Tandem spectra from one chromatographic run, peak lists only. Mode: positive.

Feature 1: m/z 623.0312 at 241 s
125.9599,4; 269.9196,7; 283.2493,8; 287.9369,4; 289.9290,6; 290.9166,5; 291.9239,5; 311.9333,4; 331.9430,13; 349.9538,4; 351.9501,5; 353.9447,4; 373.9545,6; 393.9610,21; 395.9587,4; 411.9728,4; 413.9682,14; 414.9573,4; 415.9680,16; 455.9803,19; 457.9751,6; 475.9880,23; 477.9824,38; 540.0040,100; 541.0042,8; 558.0156,36; 559.0260,4; 623.0318,91

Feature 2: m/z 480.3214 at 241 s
109.0644,2; 110.0767,2; 119.0537,33; 120.0589,2; 129.0384,7; 132.0633,6; 133.0707,10; 144.0526,3; 145.0739,3; 147.0868,2; 157.0756,28; 158.0787,5; 159.0970,4; 181.0602,2; 198.1079,3; 199.1251,12; 200.1217,42; 201.1269,3; 209.1140,2; 226.1399,100; 227.1469,7; 249.1458,2; 261.1421,3; 283.2498,13; 284.2543,6; 317.2048,2; 332.2246,7; 333.2274,5

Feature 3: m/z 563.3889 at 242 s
109.0673,2; 111.0473,3; 123.0114,2; 123.0850,2; 133.0694,3; 135.0874,2; 165.0650,3; 169.0220,2; 173.1107,2; 177.1021,3; 197.0588,2; 249.1313,2; 282.2594,2; 283.2448,11; 310.3004,3; 318.9058,3; 335.1549,2; 426.2109,2; 499.4655,2; 501.3897,2; 560.4266,8; 561.3350,3; 561.4015,6; 563.3901,100

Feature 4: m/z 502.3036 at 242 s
499.3569,100; 500.3609,50

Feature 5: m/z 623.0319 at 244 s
89.0242,6; 133.0572,7; 163.0496,5; 245.9200,4; 265.9283,4; 269.9230,4; 289.9292,6; 290.9130,4; 331.9387,12; 349.9553,5; 351.9461,6; 373.9537,5; 393.9600,20; 395.9612,5; 411.9762,4; 413.9695,12; 415.9639,14; 416.9640,4; 455.9815,16; 457.9763,6; 475.9884,16; 477.9845,31; 478.9806,4; 540.0029,82; 541.0038,15; 558.0136,27; 621.4289,10; 623.0330,100

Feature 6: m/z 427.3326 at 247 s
109.0671,4; 121.0367,3; 122.0384,3; 123.0499,3; 135.0876,2; 137.0659,2; 165.0655,2; 193.1764,2; 197.1693,3; 227.1101,3; 228.2500,4; 248.1860,2; 253.0881,2; 295.1414,2; 343.1182,2; 371.2545,4; 425.2146,2; 425.3188,4; 427.3324,100

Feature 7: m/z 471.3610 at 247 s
130.0524,5; 149.1025,6; 151.1209,4; 170.0548,4; 179.0488,5; 179.0818,4; 209.0574,4; 251.0283,4; 251.1098,4; 255.0794,4; 263.0267,4; 271.1427,5; 305.0812,5; 307.0981,4; 349.1888,4; 357.2330,4; 361.1457,10; 468.3499,4; 469.3453,77; 471.3603,100

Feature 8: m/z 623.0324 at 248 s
267.9216,4; 269.9203,3; 274.9164,4; 289.9292,7; 290.9156,4; 291.9242,5; 329.9418,4; 331.9385,13; 351.9485,7; 353.9415,5; 393.9622,19; 395.9597,4; 413.9709,11; 415.9637,17; 455.9829,19; 457.9766,4; 475.9888,19; 477.9862,36; 478.9802,3; 540.0024,78; 541.0062,10; 558.0147,30; 559.0167,4; 621.4349,8; 623.0316,100

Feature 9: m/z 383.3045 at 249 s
81.0315,4; 109.0679,9; 123.0504,3; 135.0858,4; 161.1037,3; 183.0398,4; 197.0601,3; 200.2170,4; 209.0617,3; 237.0949,4; 255.0983,3; 284.2815,18; 285.2848,3; 338.3380,5; 343.1198,4; 366.3584,3; 381.2474,3; 381.2881,8; 383.3048,100

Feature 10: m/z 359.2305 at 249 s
81.0309,4; 133.0350,9; 135.0493,3; 190.1007,3; 275.1479,3; 284.2785,3; 357.1303,4; 357.2540,4; 359.2294,100

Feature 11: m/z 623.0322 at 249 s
245.9189,4; 269.9196,5; 284.2776,4; 287.9298,4; 289.9273,7; 290.9156,6; 291.9211,4; 329.9459,4; 331.9414,8; 351.9472,8; 353.9458,4; 393.9630,17; 395.9597,4; 413.9706,11; 415.9637,17; 455.9841,16; 457.9742,7; 475.9891,19; 477.9837,36; 478.9879,5; 540.0029,94; 541.0056,12; 558.0149,25; 559.0153,4; 621.4302,4; 623.0314,100

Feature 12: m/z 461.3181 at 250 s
111.0485,3; 111.0853,2; 123.0503,2; 123.0845,1; 132.0748,2; 148.9944,2; 174.9906,4; 181.0958,5; 191.0828,1; 237.0910,2; 251.1071,2; 297.2637,3; 321.1940,6; 335.1749,4; 336.1833,2; 459.2511,3; 459.3401,4; 459.3819,2; 461.3180,100

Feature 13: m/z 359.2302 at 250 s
95.0136,2; 133.0351,7; 135.0450,3; 138.0580,3; 171.0892,3; 298.3000,3; 357.1371,6; 359.2306,100

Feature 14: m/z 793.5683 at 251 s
177.0896,2; 184.0490,2; 197.0576,1; 227.1044,1; 255.2178,1; 293.1078,1; 449.2817,1; 461.3155,2; 477.3449,1; 706.5065,1; 791.4856,1; 791.5602,4; 793.5687,100

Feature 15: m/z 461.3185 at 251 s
109.0643,1; 123.0881,2; 129.0610,3; 135.0892,2; 155.0418,2; 174.9887,2; 181.0957,1; 223.0473,2; 252.2237,2; 297.2662,4; 321.1915,7; 335.1674,3; 403.2707,2; 444.2452,2; 459.1184,1; 459.2501,2; 459.2812,2; 459.3754,3; 461.3190,100

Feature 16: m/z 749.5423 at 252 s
145.0742,2; 209.0948,2; 310.3048,3; 311.1367,3; 407.2288,2; 435.3043,2; 461.3163,4; 746.4324,3; 746.4880,4; 746.5409,2; 747.5317,4; 749.5443,100

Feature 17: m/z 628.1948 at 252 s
73.0069,6; 91.0208,4; 167.0301,8; 223.0441,50; 224.0455,9; 225.0246,22; 226.0243,4; 266.9845,5; 281.0362,6; 284.9949,36; 285.9954,9; 286.9925,6; 297.0685,9; 299.0482,53; 300.0489,14; 301.0457,6; 303.0076,7; 355.0594,100; 356.0601,33; 357.0577,16; 359.0188,29; 360.0185,8; 361.0182,5; 371.0925,20; 372.0933,7; 373.0740,10; 429.0814,10; 430.0818,4

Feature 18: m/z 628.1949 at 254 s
73.0077,7; 91.0207,6; 167.0298,11; 223.0440,55; 224.0451,10; 225.0235,29; 226.0266,5; 266.9839,6; 281.0363,7; 284.9947,45; 285.9959,10; 286.9924,8; 297.0711,8; 299.0478,72; 300.0486,21; 301.0462,12; 303.0067,11; 304.0089,4; 355.0597,100; 356.0596,33; 357.0586,14; 359.0176,38; 360.0180,11; 361.0182,4; 371.0918,17; 372.0944,5; 373.0733,8; 429.0819,6

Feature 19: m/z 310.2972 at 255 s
72.0051,7; 98.0250,4; 109.0665,6; 114.0628,4; 116.0732,18; 130.0930,9; 184.1474,4; 256.2456,24; 268.2852,4; 310.2963,100

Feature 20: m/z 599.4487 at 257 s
123.0078,6; 165.0677,5; 177.0651,18; 179.1123,6; 197.0533,6; 221.1308,5; 267.1032,5; 329.1504,5; 341.1540,6; 371.0891,7; 597.4110,5; 597.4534,7; 599.4503,100

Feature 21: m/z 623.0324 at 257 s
245.9194,4; 247.9157,4; 287.9337,5; 289.9283,8; 290.9149,5; 291.9237,5; 311.9383,4; 329.9498,4; 331.9419,13; 333.9409,5; 351.9470,8; 352.9315,3; 353.9448,6; 393.9609,22; 395.9580,3; 413.9725,14; 415.9634,13; 455.9841,18; 457.9794,7; 475.9875,24; 477.9843,35; 478.9777,3; 493.9982,3; 540.0026,100; 541.0045,10; 558.0137,29; 559.0141,3; 623.0319,90

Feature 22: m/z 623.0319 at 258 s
125.9598,5; 269.9174,5; 287.9287,6; 289.9278,5; 290.9139,5; 291.9255,4; 329.9460,6; 331.9385,11; 351.9480,6; 353.9489,5; 373.9517,4; 393.9634,23; 395.9592,3; 411.9716,4; 413.9702,12; 415.9667,9; 455.9828,15; 457.9783,6; 475.9843,16; 477.9832,34; 478.9860,5; 540.0049,92; 541.0120,7; 558.0159,31; 559.0215,4; 623.0325,100

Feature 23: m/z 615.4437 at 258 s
312.2794,1; 329.2345,1; 360.0180,1; 612.4609,1; 613.4231,1; 615.4449,100

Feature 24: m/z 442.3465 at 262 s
68.0078,5; 70.0237,4; 72.0050,13; 82.0283,5; 86.0229,11; 95.0504,4; 109.0672,8; 116.0371,38; 117.0400,8; 123.0112,4; 123.0500,4; 128.0387,19; 130.0576,4; 140.0416,5; 156.0470,4; 158.0542,100; 159.0560,7; 161.9926,4; 176.0667,32; 177.0680,10; 179.0802,4; 223.0695,4; 305.1993,8; 439.3334,5; 440.3339,4; 442.3473,49

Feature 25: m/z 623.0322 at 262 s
123.0093,6; 125.9598,6; 197.0536,5; 269.9215,7; 287.9292,5; 289.9285,19; 290.9135,7; 309.9377,6; 331.9405,15; 349.9542,6; 351.9483,14; 353.9505,5; 391.9651,6; 393.9651,23; 395.9572,7; 413.9675,16; 415.9659,18; 455.9822,27; 457.9772,12; 475.9903,35; 477.9862,33; 540.0014,100; 541.0050,21; 558.0145,46; 559.0126,9; 620.9129,17; 621.4229,10; 623.0312,98

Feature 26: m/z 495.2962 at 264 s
123.0097,5; 123.0849,5; 181.0585,5; 200.2210,5; 207.0734,6; 209.0564,6; 251.1044,5; 265.0818,5; 293.1213,6; 311.1384,5; 493.2385,5; 493.3087,7; 495.2986,100

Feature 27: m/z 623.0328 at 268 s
227.9702,4; 247.9121,4; 269.9194,4; 287.9309,7; 289.9367,4; 289.9970,6; 290.9087,4; 309.9371,4; 311.9351,4; 329.9467,7; 331.9430,12; 334.9265,4; 351.9488,13; 393.9644,22; 394.9654,4; 395.9579,5; 413.9692,15; 415.9643,10; 416.9565,4; 455.9800,19; 457.9705,7; 475.9886,20; 477.9847,30; 495.9973,6; 540.0027,83; 541.0019,12; 558.0149,31; 623.0315,100

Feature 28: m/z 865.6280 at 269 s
133.0572,1; 177.0890,1; 862.6890,1; 865.6289,100

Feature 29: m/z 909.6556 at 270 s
329.1750,3; 357.1647,2; 381.1822,3; 499.2209,3; 555.2585,3; 821.6069,6; 823.5887,3; 909.6535,100

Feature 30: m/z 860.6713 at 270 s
85.0635,21; 87.0065,13; 89.0230,74; 90.0270,12; 117.0583,24; 127.1196,12; 131.0403,9; 133.0559,84; 134.0591,15; 135.0682,9; 175.0716,13; 177.0872,100; 221.1310,10; 265.1424,10; 297.3003,9; 341.3293,21; 371.1469,9; 385.3566,15; 386.3605,11; 427.2375,10; 443.2199,9; 485.2868,9; 563.3660,9; 843.6605,15; 844.6451,10; 857.1933,10; 858.1949,14; 860.6688,56

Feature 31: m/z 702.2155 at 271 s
73.0067,6; 91.0206,5; 167.0302,12; 223.0437,43; 224.0440,8; 225.0237,16; 281.0344,6; 284.9950,33; 285.9944,7; 297.0694,10; 299.0477,56; 300.0484,14; 301.0464,9; 303.0069,6; 341.0069,6; 355.0594,100; 356.0603,34; 357.0573,20; 359.0180,53; 360.0189,16; 361.0163,9; 371.0912,22; 372.0937,8; 373.0756,9; 429.0815,21; 430.0822,8; 431.0804,6; 445.1134,5

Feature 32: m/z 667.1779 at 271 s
73.0070,6; 91.0208,4; 149.0170,9; 167.0296,26; 221.0654,4; 225.0228,24; 226.0239,4; 239.0760,26; 240.0775,6; 241.0776,3; 284.9946,15; 285.9947,4; 299.0470,17; 300.0492,5; 301.0446,3; 341.0055,9; 342.9908,6; 355.0593,21; 356.0602,7; 357.0547,4; 359.0180,100; 360.0182,34; 361.0160,19; 362.0181,4; 418.9902,9; 429.0823,15; 430.0820,7; 431.0802,5

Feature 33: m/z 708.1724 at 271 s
223.0436,12; 224.0428,8; 225.0412,8; 284.9956,4; 285.9941,5; 286.9900,10; 299.0485,12; 300.0489,12; 301.0453,16; 302.0473,7; 355.0592,14; 356.0591,18; 357.0579,30; 358.0573,18; 359.0174,6; 359.0555,6; 360.0156,11; 361.0164,17; 362.0172,9; 363.0137,4; 371.0915,4; 373.0907,7; 374.0855,5; 375.0788,4; 430.0799,4; 431.0797,7; 432.0803,7; 708.1715,100

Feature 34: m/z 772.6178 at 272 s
89.0219,49; 133.0566,100; 177.0870,95; 179.0456,25; 184.0502,28; 323.1267,41; 341.3253,25; 355.0563,35; 565.3446,26; 689.5203,40; 755.5938,41; 769.4775,41

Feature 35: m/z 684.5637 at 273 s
85.0648,15; 89.0227,67; 97.0659,12; 117.0557,9; 133.0566,100; 139.0478,10; 163.0441,13; 167.0294,18; 177.0862,47; 183.1839,12; 221.1192,11; 223.0418,24; 341.3336,12; 355.0608,34; 356.0573,11; 357.0643,21; 357.1329,16; 359.0149,28; 360.0164,19; 361.0128,10; 371.0906,20; 381.1776,12; 411.1523,16; 429.0831,23; 601.4528,10; 667.5405,9; 682.4767,18; 684.5735,15

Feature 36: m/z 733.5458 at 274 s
179.0794,4; 211.0695,5; 283.0958,5; 333.2007,4; 345.1392,4; 387.3147,4; 536.4980,7; 730.5024,6; 731.4312,4; 731.5444,6; 733.5474,100

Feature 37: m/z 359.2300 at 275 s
125.0297,3; 357.1378,14; 359.2307,100

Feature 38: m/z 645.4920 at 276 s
144.0188,5; 155.0847,5; 177.0629,9; 182.1011,7; 197.0565,5; 209.0945,12; 210.0954,5; 295.1393,7; 311.1342,9; 327.1865,5; 473.2923,5; 474.3045,9; 475.2856,6; 488.3088,7; 489.3051,5; 642.4835,8; 643.5098,11; 645.4901,100

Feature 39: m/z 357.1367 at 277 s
102.0571,6; 284.2812,29; 285.2820,12; 354.3652,55; 355.2744,6; 355.3656,20; 357.1370,100

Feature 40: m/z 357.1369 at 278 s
97.0295,9; 103.0393,16; 105.8508,7; 197.0598,8; 284.2787,33; 285.2869,8; 354.3627,26; 355.3693,22; 357.1367,100

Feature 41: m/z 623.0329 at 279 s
204.9537,4; 245.9194,5; 269.9205,6; 287.9273,5; 291.9226,6; 292.9069,4; 329.9403,6; 331.9420,7; 333.9361,5; 373.9552,7; 391.9657,4; 393.9624,15; 395.9522,4; 411.9685,6; 413.9710,15; 414.9667,6; 415.9650,11; 455.9789,21; 457.9786,4; 475.9865,22; 477.9850,35; 493.9982,5; 540.0040,99; 541.0089,12; 558.0159,35; 559.0191,7; 602.0197,4; 623.0326,100

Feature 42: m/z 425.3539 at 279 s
113.0285,6; 123.0504,6; 140.0769,11; 153.0280,5; 163.0485,6; 183.0386,5; 237.0949,6; 255.1026,5; 284.2816,13; 367.2016,6; 425.3532,100

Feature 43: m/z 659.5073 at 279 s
164.0593,2; 197.0540,2; 209.0937,2; 235.1178,2; 307.1421,3; 313.1507,3; 357.1462,3; 359.1002,4; 439.1877,3; 495.2621,9; 512.3093,2; 527.2932,5; 551.3289,11; 607.3837,3; 657.3777,3; 657.4965,5; 659.5085,100

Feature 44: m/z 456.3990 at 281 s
118.0540,6; 123.0856,4; 124.0811,3; 142.0940,100; 143.0983,7; 156.1120,3; 174.1246,23; 175.1299,3; 283.2478,62; 284.2522,16; 316.2739,2; 356.3043,3; 456.4005,7

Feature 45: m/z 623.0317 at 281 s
125.9596,7; 247.9159,4; 269.9183,4; 287.9309,5; 289.9268,4; 291.9254,8; 292.9085,4; 309.9340,4; 331.9431,14; 349.9510,4; 351.9531,10; 353.9417,6; 373.9565,4; 393.9636,20; 413.9696,16; 415.9647,11; 455.9838,16; 457.9814,5; 475.9875,18; 476.9926,4; 477.9844,40; 478.9857,6; 540.0030,84; 541.0047,12; 558.0156,45; 559.0121,5; 621.4324,7; 623.0322,100

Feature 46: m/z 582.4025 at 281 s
97.0659,4; 113.0257,5; 139.0828,4; 151.0831,4; 173.1272,12; 177.0873,4; 203.0760,4; 237.0894,4; 349.1765,4; 407.1993,4; 579.3925,5; 579.4320,4; 580.4072,4; 580.4589,5; 582.4025,100

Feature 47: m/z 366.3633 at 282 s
88.0398,3; 123.0096,5; 123.0488,3; 199.9422,6; 284.2806,100; 285.2815,13; 286.2863,4; 289.1304,3; 347.1129,3; 366.3642,13

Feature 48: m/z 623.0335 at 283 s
123.0101,5; 266.9794,4; 269.9189,5; 287.9348,4; 289.9305,5; 309.9341,3; 329.9495,5; 331.9436,16; 351.9509,10; 352.9377,4; 353.9453,6; 391.9781,3; 393.9634,26; 395.9596,3; 413.9665,11; 415.9673,10; 455.9861,18; 457.9731,8; 475.9894,29; 477.9851,38; 478.9653,5; 540.0045,89; 541.0087,15; 558.0155,24; 559.0215,7; 602.0252,5; 621.4347,10; 623.0305,100

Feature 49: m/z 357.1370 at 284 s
95.0500,16; 109.0321,14; 142.9112,55; 275.1769,12; 293.1956,12; 355.1437,100; 355.2758,18; 357.1375,90

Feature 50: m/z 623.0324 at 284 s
204.9526,3; 289.9275,8; 290.9095,7; 331.9440,6; 333.9352,4; 351.9464,9; 352.9342,4; 353.9496,4; 373.9592,3; 391.9643,5; 393.9623,18; 395.9566,4; 413.9693,10; 415.9631,7; 455.9786,16; 456.9845,5; 457.9760,6; 475.9912,11; 477.9807,27; 478.9914,4; 540.0021,78; 541.0057,8; 558.0193,25; 559.0195,6; 623.0323,100

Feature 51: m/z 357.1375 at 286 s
89.0224,9; 103.0429,22; 121.0686,11; 137.0663,22; 142.9098,100; 354.3578,11; 355.1418,59; 357.1363,76

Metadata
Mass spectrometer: impact HD
Material: culture supernatant (exometabolome)
Extract: methanol; C18 solid phase extraction
Run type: medium control
Study: Pseudo-nitzschia multistriata
Accession: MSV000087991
